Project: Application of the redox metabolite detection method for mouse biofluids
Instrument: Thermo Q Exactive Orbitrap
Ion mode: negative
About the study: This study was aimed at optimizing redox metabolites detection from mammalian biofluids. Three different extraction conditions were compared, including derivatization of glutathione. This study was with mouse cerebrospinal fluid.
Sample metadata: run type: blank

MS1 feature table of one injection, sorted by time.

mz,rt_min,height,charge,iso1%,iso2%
267.236,0.40,8.3e4,-,-,-
111.058,0.40,8.0e4,-,-,-
318.025,0.40,7.0e4,-,-,-
197.157,0.40,6.9e4,-,-,-
300.123,0.40,6.7e4,-,-,-
79.031,0.40,6.6e4,-,-,-
211.136,0.40,6.6e4,-,-,-
105.020,0.40,6.3e4,-,-,-
398.207,0.40,6.3e4,-,-,-
149.063,0.40,6.3e4,-,-,-
75.009,0.40,6.2e4,-,-,-
149.011,0.40,6.0e4,-,-,-
131.073,0.40,5.5e4,-,-,-
116.081,0.40,5.2e4,-,-,-
212.077,0.40,5.1e4,-,-,-
93.020,0.40,5.1e4,-,-,-
116.073,0.40,4.9e4,-,-,-
311.165,0.40,4.4e4,-,-,-
238.916,0.40,4.2e4,-,-,-
233.193,0.40,3.9e4,-,-,-
345.159,0.40,3.4e4,-,-,-
381.208,0.42,1.1e5,-,-,-
308.173,0.42,4.3e4,-,-,-
275.095,0.42,3.6e4,-,-,-
109.943,0.43,4.0e5,-,-,-
135.047,0.43,1.9e5,-,-,-
193.053,0.43,1.7e5,-,-,-
238.123,0.43,1.1e5,-,-,-
123.058,0.43,1.1e5,-,-,-
146.074,0.43,9.3e4,-,-,-
234.160,0.43,9.0e4,-,-,-
123.948,0.43,8.9e4,-,-,-
148.090,0.43,7.5e4,-,-,-
167.109,0.43,6.7e4,-,-,-
178.098,0.43,6.5e4,-,-,-
198.079,0.43,6.4e4,-,-,-
122.950,0.43,6.4e4,-,-,-
150.004,0.43,5.8e4,-,-,-
259.108,0.43,5.4e4,-,-,-
221.120,0.43,5.3e4,-,-,-
339.175,0.43,5.0e4,-,-,-
342.174,0.43,4.3e4,-,-,-
475.260,0.43,4.2e4,-,-,-
408.172,0.43,4.0e4,-,-,-
277.109,0.43,3.9e4,-,-,-
272.131,0.43,3.8e4,-,-,-
315.060,0.43,3.8e4,-,-,-
235.123,0.43,3.7e4,-,-,-
252.137,0.43,3.6e4,-,-,-
250.038,0.43,3.6e4,-,-,-
294.137,0.43,3.6e4,-,-,-
247.172,0.43,3.3e4,-,-,-
358.169,0.43,3.2e4,-,-,-
266.152,0.43,3.2e4,-,-,-
225.126,0.45,6.8e4,-,-,-
418.192,0.45,4.0e4,-,-,-
239.094,0.45,3.9e4,-,-,-
268.121,0.45,3.6e4,-,-,-
170.083,0.45,2.6e5,-,-,-
91.031,0.45,2.4e5,-,-,-
156.069,0.45,1.9e5,-,-,-
192.106,0.45,1.6e5,-,-,-
118.928,0.45,1.2e5,-,-,-
137.026,0.45,1.1e5,-,-,-
196.987,0.45,1.0e5,-,-,-
195.908,0.45,1.0e5,-,-,-
130.043,0.45,1.0e5,-,-,-
129.021,0.45,9.3e4,-,-,-
331.178,0.45,8.7e4,-,-,-
92.023,0.45,8.6e4,-,-,-
122.026,0.45,8.6e4,-,-,-
137.037,0.45,8.4e4,-,-,-
112.987,0.45,8.4e4,-,-,-
131.037,0.45,8.2e4,-,-,-
300.148,0.45,8.1e4,-,-,-
294.834,0.45,7.7e4,-,-,-
170.030,0.45,7.1e4,-,-,-
162.105,0.45,6.8e4,-,-,-
297.156,0.45,6.3e4,-,-,-
299.046,0.45,5.9e4,-,-,-
312.175,0.45,5.8e4,-,-,-
310.133,0.45,5.5e4,-,-,-
243.089,0.45,5.4e4,-,-,-
153.105,0.45,5.2e4,-,-,-
345.068,0.45,4.8e4,-,-,-
396.029,0.45,4.3e4,-,-,-
244.137,0.45,4.0e4,-,-,-
309.176,0.45,4.0e4,-,-,-
349.168,0.45,3.9e4,-,-,-
321.110,0.45,3.8e4,-,-,-
305.214,0.45,3.7e4,-,-,-
311.116,0.45,3.4e4,-,-,-
227.131,0.45,2.9e4,-,-,-
377.146,0.47,9.6e4,-,-,-
390.207,0.47,3.1e4,-,-,-
117.929,0.48,4.1e5,-,-,-
140.072,0.48,3.7e5,-,-,-
89.025,0.48,3.5e5,-,-,-
283.267,0.48,3.4e5,-,-,-
253.220,0.48,3.3e5,-,-,-
316.144,0.48,1.7e5,-,-,-
339.204,0.48,1.6e5,1,17,-
135.032,0.48,1.5e5,-,-,-
126.931,0.48,1.2e5,-,-,-
199.100,0.48,1.1e5,-,-,-
394.969,0.48,9.6e4,-,-,-
122.034,0.48,8.7e4,-,-,-
326.191,0.48,7.8e4,-,-,-
186.079,0.48,7.3e4,-,-,-
221.132,0.48,6.6e4,-,-,-
254.105,0.48,6.1e4,-,-,-
312.149,0.48,5.3e4,-,-,-
372.069,0.48,5.0e4,-,-,-
284.153,0.48,4.9e4,-,-,-
329.190,0.48,4.9e4,-,-,-
242.223,0.48,4.7e4,-,-,-
309.148,0.48,4.7e4,-,-,-
326.163,0.48,4.7e4,-,-,-
297.246,0.48,4.7e4,-,-,-
253.089,0.48,4.6e4,-,-,-
245.105,0.48,4.6e4,-,-,-
409.218,0.48,4.5e4,-,-,-
383.187,0.48,4.2e4,-,-,-
280.239,0.48,4.0e4,-,-,-
461.164,0.48,3.9e4,-,-,-
448.216,0.48,3.9e4,-,-,-
351.148,0.48,3.9e4,-,-,-
278.142,0.48,3.8e4,-,-,-
407.223,0.48,3.6e4,-,-,-
269.105,0.48,3.4e4,-,-,-
323.117,0.48,3.2e4,-,-,-
404.212,0.48,2.9e4,-,-,-
348.185,0.48,2.8e4,-,-,-
347.037,0.48,2.8e4,-,-,-
250.147,0.50,3.0e5,-,-,-
239.160,0.50,3.2e5,-,-,-
263.153,0.50,8.7e4,-,-,-
239.169,0.50,7.6e4,-,-,-
239.175,0.50,5.9e4,-,-,-
220.188,0.53,3.9e5,-,-,-
253.228,0.53,3.6e5,1,17,-
250.156,0.53,3.1e5,1,13,-
307.180,0.53,3.0e5,1,20,11
297.060,0.53,2.9e5,-,-,-
311.182,0.53,2.6e5,1,15,-
241.228,0.53,2.4e5,1,19,-
325.170,0.53,2.4e5,1,25,-
114.936,0.53,2.1e5,-,-,-
258.125,0.53,1.7e5,-,-,-
261.124,0.53,1.5e5,1,22,-
223.118,0.53,1.4e5,-,-,-
381.220,0.53,1.3e5,-,-,-
233.113,0.53,1.2e5,-,-,-
275.141,0.53,1.1e5,-,-,-
74.992,0.53,1.1e5,-,-,-
328.031,0.53,1.1e5,-,-,-
293.190,0.53,9.8e4,-,-,-
394.983,0.53,9.5e4,-,-,-
227.081,0.53,9.5e4,-,-,-
297.166,0.53,7.6e4,-,-,-
254.114,0.53,7.4e4,-,-,-
267.245,0.53,7.2e4,-,-,-
294.844,0.53,7.2e4,-,-,-
84.011,0.53,6.9e4,-,-,-
225.196,0.53,6.7e4,-,-,-
300.133,0.53,6.6e4,-,-,-
475.277,0.53,6.6e4,-,-,-
300.158,0.53,6.4e4,-,-,-
227.103,0.53,6.4e4,-,-,-
225.134,0.53,6.2e4,-,-,-
448.232,0.53,6.0e4,-,-,-
342.150,0.53,5.8e4,-,-,-
318.036,0.53,5.8e4,-,-,-
269.115,0.53,5.7e4,-,-,-
327.185,0.53,5.1e4,-,-,-
390.221,0.53,5.1e4,-,-,-
243.897,0.53,5.0e4,-,-,-
342.186,0.53,4.9e4,-,-,-
244.145,0.53,4.8e4,-,-,-
409.232,0.53,4.7e4,-,-,-
275.104,0.53,4.7e4,-,-,-
349.181,0.53,4.5e4,-,-,-
432.237,0.53,4.4e4,-,-,-
321.121,0.53,4.1e4,-,-,-
311.127,0.53,4.0e4,-,-,-
374.061,0.53,4.0e4,-,-,-
221.128,0.53,3.9e4,-,-,-
404.225,0.53,3.8e4,-,-,-
461.180,0.53,3.5e4,-,-,-
397.230,0.53,3.4e4,-,-,-
333.148,0.53,2.8e4,-,-,-
279.245,0.54,1.9e5,-,-,-
226.118,0.54,1.3e5,-,-,-
269.259,0.54,1.2e5,-,-,-
377.159,0.54,1.0e5,-,-,-
242.114,0.54,1.0e5,-,-,-
367.204,0.54,7.4e4,-,-,-
298.143,0.54,5.3e4,-,-,-
383.200,0.54,3.0e4,-,-,-
459.347,0.54,2.9e4,-,-,-
